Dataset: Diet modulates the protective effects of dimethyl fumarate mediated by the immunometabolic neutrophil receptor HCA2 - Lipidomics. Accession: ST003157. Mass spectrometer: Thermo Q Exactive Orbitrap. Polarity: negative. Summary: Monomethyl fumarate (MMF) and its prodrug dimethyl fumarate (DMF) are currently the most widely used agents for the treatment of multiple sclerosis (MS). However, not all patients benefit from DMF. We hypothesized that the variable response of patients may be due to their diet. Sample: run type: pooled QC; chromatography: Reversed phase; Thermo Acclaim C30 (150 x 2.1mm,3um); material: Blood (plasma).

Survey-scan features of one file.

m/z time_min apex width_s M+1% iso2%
1294.4525 7.62 3.1e4 17 - -
1072.4934 7.66 3.8e5 19 57 26
1208.4677 7.66 2.1e5 17 56 25
836.5449 7.66 2.1e5 14 49 26
1141.4821 7.66 1.9e5 15 44 -
1276.4541 7.66 1.4e5 17 75 -
1344.4453 7.66 9.1e4 25 63 -
705.5545 7.66 7.7e4 12 - -
1062.4652 7.66 7.0e4 12 96 -
1130.4519 7.66 6.9e4 12 85 -
926.4903 7.66 6.3e4 10 71 65
1761.0558 7.66 6.0e4 9 - -
858.5015 7.66 5.8e4 8 59 -
1412.4325 7.66 5.7e4 17 86 -
924.5779 7.66 5.3e4 10 - -
844.5704 7.66 5.0e4 20 - -
1624.0788 7.66 4.4e4 12 146 -
1222.4838 7.66 4.3e4 8 - -
1828.0421 7.66 4.2e4 9 - -
1830.0376 7.66 4.1e4 10 - -
1303.5052 7.66 3.9e4 15 - -
1897.0327 7.66 3.9e4 8 - -
1426.4456 7.66 3.8e4 10 - -
950.5362 7.66 3.6e4 14 - -
1290.4735 7.66 3.5e4 10 - -
1404.4095 7.66 3.1e4 13 - -
847.5970 7.69 1.1e5 12 50 -
559.4726 7.69 9.3e4 15 42 -
994.4793 7.69 9.1e4 12 78 -
1810.0654 7.69 8.4e4 20 174 -
786.5071 7.69 7.7e4 12 - -
1139.4970 7.69 7.4e4 13 - -
1086.5110 7.69 6.4e4 17 - -
1272.5002 7.69 5.9e4 12 - -
1154.4998 7.69 5.8e4 12 - -
875.4932 7.69 5.6e4 11 - -
1098.5482 7.69 5.0e4 9 - -
1225.7405 7.69 4.5e4 10 - -
1353.5147 7.69 4.1e4 10 89 -
2083.0122 7.69 3.9e4 10 - -
1580.0873 7.69 3.8e4 15 - -
1556.0875 7.69 3.8e4 14 151 -
1853.0402 7.69 3.1e4 14 - -
807.5025 7.73 3.5e5 14 62 15
1064.4810 7.73 1.4e5 15 - -
1724.1075 7.73 1.4e5 9 94 48
840.5306 7.73 1.4e5 12 75 -
1394.4589 7.73 1.4e5 12 89 -
1606.1039 7.73 1.3e5 12 103 -
1742.0781 7.73 1.3e5 10 118 -
736.4901 7.73 1.3e5 9 51 -
996.4839 7.73 1.2e5 10 - -
1792.0931 7.73 1.2e5 9 112 -
1180.4674 7.73 1.1e5 13 60 -
1132.4651 7.73 1.1e5 13 - -
1068.5371 7.73 1.0e5 12 47 -
867.5496 7.73 1.0e5 16 - -
1860.0830 7.73 1.0e5 9 105 -
932.5635 7.73 9.2e4 10 46 -
1200.4479 7.73 9.0e4 14 - -
1946.0344 7.73 8.0e4 12 116 -
1136.5240 7.73 7.8e4 16 72 -
1268.4355 7.73 7.7e4 14 - -
1285.5298 7.73 6.3e4 14 - -
1003.5245 7.73 5.9e4 14 - -
1066.4772 7.73 5.3e4 12 - -
1018.5239 7.73 5.3e4 15 - -
1202.4526 7.73 5.1e4 9 - -
1082.4500 7.73 4.9e4 12 - -
1316.4427 7.73 4.8e4 13 - -
1384.4293 7.73 4.7e4 9 - -
1692.0636 7.73 4.6e4 13 145 95
1480.4227 7.73 4.6e4 15 - -
1996.0501 7.73 4.6e4 10 - -
1167.5324 7.73 4.5e4 12 - -
2150.9966 7.73 4.3e4 17 - -
1336.4201 7.73 4.2e4 15 - -
1785.0551 7.73 3.6e4 14 - -
998.4887 7.73 3.3e4 12 - -
1234.5233 7.73 3.3e4 10 - -
1140.4808 7.76 3.0e5 19 - -
1258.4832 7.76 2.9e5 14 63 18
1326.4713 7.76 2.2e5 14 59 -
864.5752 7.76 1.5e5 13 48 -
1112.4799 7.76 1.4e5 14 47 -
908.5184 7.76 1.4e5 12 67 -
1044.4938 7.76 1.4e5 12 63 -
976.5054 7.76 1.3e5 16 71 -
1878.0523 7.76 1.2e5 10 82 -
1656.1213 7.76 1.2e5 10 91 -
1674.0937 7.76 1.1e5 13 122 -
846.5553 7.76 9.9e4 10 - -
1929.0693 7.76 9.5e4 8 - -
1248.4534 7.76 8.7e4 14 51 -
1462.4456 7.76 8.2e4 14 87 -
769.5424 7.76 7.9e4 8 77 -
1207.4853 7.76 7.7e4 9 - -
1071.5103 7.76 7.5e4 16 - -
864.5010 7.76 7.4e4 10 - -
1204.5150 7.76 7.3e4 15 81 -
1235.5185 7.76 7.0e4 12 - -
1448.8267 7.76 6.9e4 8 81 -
2014.0232 7.76 6.7e4 11 126 -
1030.5605 7.76 6.6e4 13 - -
1217.5422 7.76 6.4e4 12 - -
894.5866 7.76 6.4e4 13 - -
935.5378 7.76 6.3e4 10 - -
1184.4760 7.76 5.8e4 9 - -
1099.5453 7.76 5.7e4 12 - -
795.5589 7.76 5.2e4 8 - -
1149.5567 7.76 4.2e4 9 - -
800.6216 7.76 4.2e4 12 - -
1341.4906 7.76 4.0e4 14 - -
1000.5501 7.80 8.0e4 15 54 -
1384.7929 7.80 4.2e4 8 - -
1275.4708 7.80 3.9e4 17 - -
960.5190 7.82 2.1e5 15 62 -
1028.5056 7.82 2.0e5 13 - -
765.5264 7.82 1.6e5 13 - -
1663.0782 7.82 1.4e5 6 98 -
862.5616 7.82 1.3e5 17 48 -
1800.0543 7.82 1.3e5 12 - -
1143.4824 7.82 1.1e5 10 51 -
1681.0488 7.82 8.7e4 8 86 -
1749.0372 7.82 8.7e4 8 - -
828.5194 7.82 8.6e4 7 58 -
1817.0214 7.82 8.5e4 11 109 -
831.5482 7.82 8.4e4 13 - -
1935.0286 7.82 8.0e4 8 119 -
808.5494 7.82 8.0e4 10 - -
378.1529 7.82 6.7e4 52 - -
1530.4327 7.82 6.5e4 17 - -
1885.0137 7.82 6.2e4 11 116 -
1953.0024 7.82 6.2e4 8 96 -
1382.4534 7.82 6.1e4 6 - -
1189.4269 7.82 5.1e4 6 - -
1202.5186 7.82 4.7e4 6 - -
2088.9873 7.82 4.3e4 16 - -
1265.4404 7.86 3.0e5 10 64 26
1333.4279 7.86 2.0e5 10 69 31
1738.0212 7.86 2.0e5 6 69 45
915.4777 7.86 1.8e5 11 57 49
703.5393 7.86 1.6e5 13 43 -
1401.4141 7.86 1.4e5 10 61 -
1716.0423 7.86 1.4e5 7 92 -
1613.0617 7.86 1.3e5 6 73 -
1873.9956 7.86 1.2e5 6 - -
1075.4973 7.86 1.1e5 12 49 -
1119.4360 7.86 1.1e5 13 47 -
983.4651 7.86 1.1e5 11 73 -
1007.5102 7.86 1.1e5 10 43 -
1211.4704 7.86 1.1e5 8 52 -
942.4962 7.86 1.1e5 13 60 -
1010.4836 7.86 1.0e5 13 - -
1469.4027 7.86 1.0e5 6 49 -
939.5223 7.86 9.4e4 13 - -
1164.4813 7.86 9.2e4 11 - -
1941.9841 7.86 8.6e4 6 - -
1731.0704 7.86 8.5e4 13 151 -
1279.4576 7.86 8.5e4 6 - -
1146.4523 7.86 8.5e4 13 - -
1224.5033 7.86 8.3e4 6 93 -
2009.9651 7.86 8.2e4 6 - -
1867.0449 7.86 7.7e4 8 141 -
1255.4126 7.86 7.5e4 8 - -
1187.4234 7.86 7.1e4 13 - -
1077.4505 7.86 6.9e4 6 - -
1347.4429 7.86 6.7e4 6 - -
2011.9828 7.86 6.4e4 9 - -
957.4426 7.86 5.5e4 11 - -
1323.3973 7.86 5.1e4 11 - -
899.5355 7.86 5.0e4 8 - -
1842.0233 7.86 4.8e4 6 - -
1051.4517 7.88 1.3e5 13 58 -
1806.0088 7.88 1.2e5 6 99 68
1078.4655 7.88 9.2e4 11 - -
1314.4683 7.88 6.0e4 8 - -
2003.0087 7.88 6.0e4 6 - -
2071.9939 7.88 5.2e4 19 - -
1639.0782 7.91 2.2e5 10 92 54
1775.0510 7.91 1.8e5 10 101 -
1843.0386 7.91 1.6e5 13 104 53
1109.6933 7.91 9.9e4 9 69 -
1979.0091 7.91 9.0e4 15 114 68
2046.9951 7.91 8.0e4 7 127 60
768.6220 7.91 7.9e4 7 - -
762.5303 7.91 7.7e4 7 - -
2131.9751 7.91 6.1e4 10 - -
2183.9758 7.91 5.4e4 18 - -
1252.4702 7.91 4.6e4 24 - -
1707.0656 7.93 2.2e5 10 65 45
1911.0275 7.93 1.2e5 10 114 91
1438.4496 7.93 9.0e4 22 - -
1700.1080 7.93 8.9e4 12 68 -
1180.5158 7.93 8.8e4 15 51 -
1063.6902 7.93 7.7e4 10 - -
1022.4931 7.93 7.5e4 20 - -
1193.5442 7.93 7.2e4 12 83 -
1582.1024 7.93 6.5e4 13 98 -
954.5047 7.93 6.4e4 13 - -
1650.0906 7.93 6.2e4 16 95 -
1972.0438 7.93 4.1e4 7 - -
1296.4486 7.93 3.7e4 15 - -
1087.4966 7.98 3.4e5 13 67 24
1608.1188 7.98 3.2e5 12 85 55
1155.4835 7.98 3.1e5 12 54 27
1234.4837 7.98 3.1e5 17 55 23
1744.0932 7.98 3.0e5 12 83 42
1676.1079 7.98 2.8e5 12 95 63
1665.0930 7.98 2.2e5 12 100 55
816.5310 7.98 2.1e5 13 55 -
1812.0827 7.98 1.8e5 13 127 59
1880.0695 7.98 1.7e5 13 91 58
1801.0656 7.98 1.7e5 12 97 81
840.5774 7.98 1.6e5 15 52 -
1370.4586 7.98 1.5e5 17 56 -
1733.0783 7.98 1.3e5 17 121 69
843.5510 7.98 1.3e5 13 - -
1223.4694 7.98 1.3e5 13 82 46
1044.5386 7.98 1.2e5 15 50 -
1869.0524 7.98 1.2e5 12 116 -
1948.0542 7.98 1.1e5 12 101 68
976.5508 7.98 1.1e5 12 47 -
908.5628 7.98 1.0e5 15 59 -
870.5862 7.98 9.9e4 15 63 -
979.5262 7.98 9.5e4 15 - -
1937.0302 7.98 9.5e4 23 133 92
972.4927 7.98 9.3e4 12 - -
1248.5014 7.98 9.2e4 17 - -
1632.1184 7.98 9.1e4 12 74 -
1160.4792 7.98 9.0e4 15 - -
1047.5131 7.98 8.8e4 15 52 -
941.4923 7.98 8.8e4 10 - -
1261.5315 7.98 8.7e4 12 66 -
1125.5584 7.98 8.7e4 12 - -
1092.4908 7.98 8.5e4 10 - -
1009.4747 7.98 8.3e4 13 - -
1768.0901 7.98 8.1e4 13 119 -
911.5382 7.98 8.1e4 12 - -
1041.4822 7.98 8.1e4 10 - -
1291.4584 7.98 8.0e4 12 104 62
2072.9992 7.98 7.9e4 23 - -
1176.4548 7.98 7.8e4 14 63 -
2016.0341 7.98 7.7e4 13 113 96
717.5189 7.98 7.7e4 10 - -
1316.4868 7.98 7.6e4 15 - -
2005.0166 7.98 7.3e4 25 147 -
1786.0702 7.98 7.2e4 10 98 -
1836.0789 7.98 7.1e4 9 67 -
2084.0163 7.98 6.9e4 12 102 -
405.1888 7.98 6.7e4 15 - -
2140.9991 7.98 6.5e4 15 - -
2220.9975 7.98 5.4e4 10 - -
1024.5042 7.98 5.1e4 13 - -
1228.4627 7.98 4.9e4 15 - -
938.5740 7.98 4.6e4 12 - -
1074.5493 7.98 4.6e4 12 - -
2090.9956 7.98 4.6e4 20 - -
819.5320 7.98 3.7e4 12 - -
1302.4703 8.02 2.1e5 17 58 26
762.5053 8.02 1.7e5 9 35 -
1108.4657 8.02 1.0e5 13 - -
968.5644 8.02 9.9e4 16 64 -
1112.5276 8.02 9.3e4 17 62 -
1615.0770 8.02 8.7e4 9 98 -
1751.0434 8.02 8.5e4 18 90 -
1115.4978 8.02 7.5e4 17 70 -
1819.0335 8.02 7.4e4 20 - -
1359.4460 8.02 7.2e4 10 93 -
948.5197 8.02 7.2e4 9 - -
1244.4388 8.02 6.6e4 9 51 -
1183.4829 8.02 6.3e4 17 94 -
1329.5187 8.02 6.3e4 12 - -
1384.4748 8.02 5.8e4 15 - -
2075.0055 8.02 5.4e4 12 - -
1888.0304 8.02 5.3e4 17 - -
1312.4287 8.02 5.0e4 12 - -
1397.5026 8.02 4.9e4 14 - -
1016.5069 8.02 3.7e4 14 - -
969.4940 8.07 3.8e5 11 47 15
1037.4816 8.07 2.9e5 11 47 -
1105.4693 8.07 2.1e5 11 50 -
1173.4575 8.07 1.3e5 13 - -
1683.0597 8.07 8.9e4 18 - -
1241.4438 8.07 8.9e4 10 - -
684.5423 8.07 7.7e4 8 - -
880.5325 8.07 6.4e4 13 - -
782.4986 8.07 6.2e4 10 - -
1036.5523 8.07 6.0e4 19 - -
1506.4348 8.07 5.9e4 20 - -
1427.4355 8.07 4.3e4 22 - -
891.4784 8.07 4.3e4 8 - -
1027.4530 8.07 3.8e4 8 - -
1210.5242 8.07 3.6e4 15 - -
716.5691 8.10 2.8e5 10 49 10
762.5745 8.10 2.0e5 10 - -
1309.4318 8.10 7.5e4 10 61 -
1377.4184 8.10 5.6e4 12 - -
1439.4511 8.10 5.1e4 20 - -
1175.4630 8.10 3.8e4 22 - -
918.4990 8.10 3.7e4 13 - -
726.5321 8.13 5.1e4 10 - -
724.8733 8.13 4.3e4 14 - -
719.4886 8.13 4.0e4 9 - -
1542.8296 8.16 1.7e5 12 74 34
1610.8160 8.16 7.9e4 10 81 -
1678.8043 8.16 4.3e4 8 102 -
615.9453 8.16 3.2e4 14 - -
927.5248 8.19 3.1e5 13 55 17
1024.4758 8.19 2.7e5 11 56 17
995.5129 8.19 1.9e5 13 57 -
1063.4995 8.19 1.6e5 13 58 -
804.5199 8.19 1.1e5 21 - -
1199.4728 8.19 9.1e4 9 53 -
1228.4341 8.19 8.1e4 9 67 -
1267.4571 8.19 5.4e4 11 - -
878.4734 8.19 5.3e4 11 - -
906.5495 8.19 5.0e4 13 54 -
1335.4450 8.19 3.6e4 9 - -
838.5617 8.22 2.8e5 20 52 -
1092.4620 8.22 1.6e5 11 86 20
1160.4490 8.22 1.2e5 11 76 -
1131.4869 8.22 1.1e5 11 55 -
909.5524 8.22 7.2e4 9 - -
1296.4249 8.22 6.1e4 9 61 -
905.4916 8.22 4.2e4 9 - -
1014.4496 8.22 3.9e4 11 - -
946.4611 8.22 3.8e4 7 - -
974.5363 8.22 3.8e4 11 - -
1148.5292 8.24 4.2e4 13 - -
1480.4196 8.24 4.1e4 11 67 -
1403.4263 8.24 3.3e4 9 - -
845.5195 8.24 3.3e4 7 - -
429.1507 8.24 3.1e4 11 - -
1211.7541 8.27 3.8e5 11 83 58
1004.5083 8.27 3.5e5 10 51 24
1072.4960 8.27 3.0e5 10 61 -
738.5092 8.27 2.6e5 11 41 -
728.5243 8.27 2.3e5 15 - -
1140.4836 8.27 2.3e5 10 60 18
856.5333 8.27 1.9e5 9 - -
914.5185 8.27 1.6e5 9 57 -
1208.4706 8.27 1.6e5 10 67 -
924.5203 8.27 1.4e5 10 - -
784.5507 8.27 1.2e5 19 39 -
992.5090 8.27 1.0e5 7 51 -
1344.4441 8.27 9.5e4 7 - -
1277.4605 8.27 7.9e4 7 - -
602.9138 8.27 5.8e4 26 - -
860.5807 8.27 5.7e4 7 - -
926.4903 8.27 5.6e4 7 - -
1243.7630 8.31 1.9e5 9 84 -
982.5079 8.31 9.8e4 9 - -
1086.5100 8.31 4.9e4 10 - -
849.6134 8.36 3.6e5 12 - -
1032.5255 8.36 2.1e5 15 56 -
1258.4830 8.36 2.1e5 18 71 -
1190.4961 8.40 3.8e5 18 75 -
964.5379 8.40 2.9e5 18 77 -
976.5057 8.40 2.6e5 18 43 -
1893.0588 8.40 2.3e5 10 72 -
602.4822 8.40 2.1e5 13 - -
1064.4781 8.40 1.7e5 16 - -
1606.1012 8.40 1.7e5 13 104 -
1996.0508 8.40 1.5e5 10 108 -
2065.0365 8.40 1.3e5 13 - -
1149.5582 8.40 1.3e5 10 71 -
893.4948 8.40 1.2e5 10 - -
1003.5240 8.40 1.2e5 21 - -
1101.5152 8.40 1.1e5 15 - -
1069.5430 8.40 9.2e4 16 - -
1878.0605 8.40 8.5e4 15 - -
1139.4967 8.40 6.8e4 15 - -
1825.0727 8.45 3.8e5 13 91 49
2597.6335 8.45 3.6e5 10 - -
761.5839 8.45 3.4e5 16 - -
2529.6411 8.45 3.0e5 10 153 -
1928.0628 8.45 3.0e5 13 111 61
1586.1056 8.45 3.0e5 13 96 -
2666.6220 8.45 2.9e5 13 - -
894.5865 8.45 2.9e5 13 62 -
932.5637 8.45 2.9e5 18 47 -
2460.6403 8.45 2.8e5 8 160 -
2599.6394 8.45 2.7e5 10 65 -
2562.6282 8.45 2.7e5 10 177 -
1771.0983 8.45 2.2e5 10 78 -
867.5502 8.45 2.0e5 21 - -
1646.0914 8.45 2.0e5 10 - -
1632.1165 8.45 1.9e5 13 80 -
2632.6273 8.45 1.9e5 10 79 -
764.5560 8.45 1.9e5 13 - -
1531.1256 8.45 1.8e5 10 - -
1674.0979 8.45 1.5e5 10 100 -
935.5371 8.45 1.4e5 18 - -
909.5223 8.45 1.4e5 10 - -
2734.5979 8.45 1.4e5 10 - -
1715.0953 8.45 1.4e5 10 - -
1742.0851 8.45 1.2e5 10 - -
2698.5912 8.45 1.1e5 10 - -
1571.1027 8.45 1.1e5 10 - -
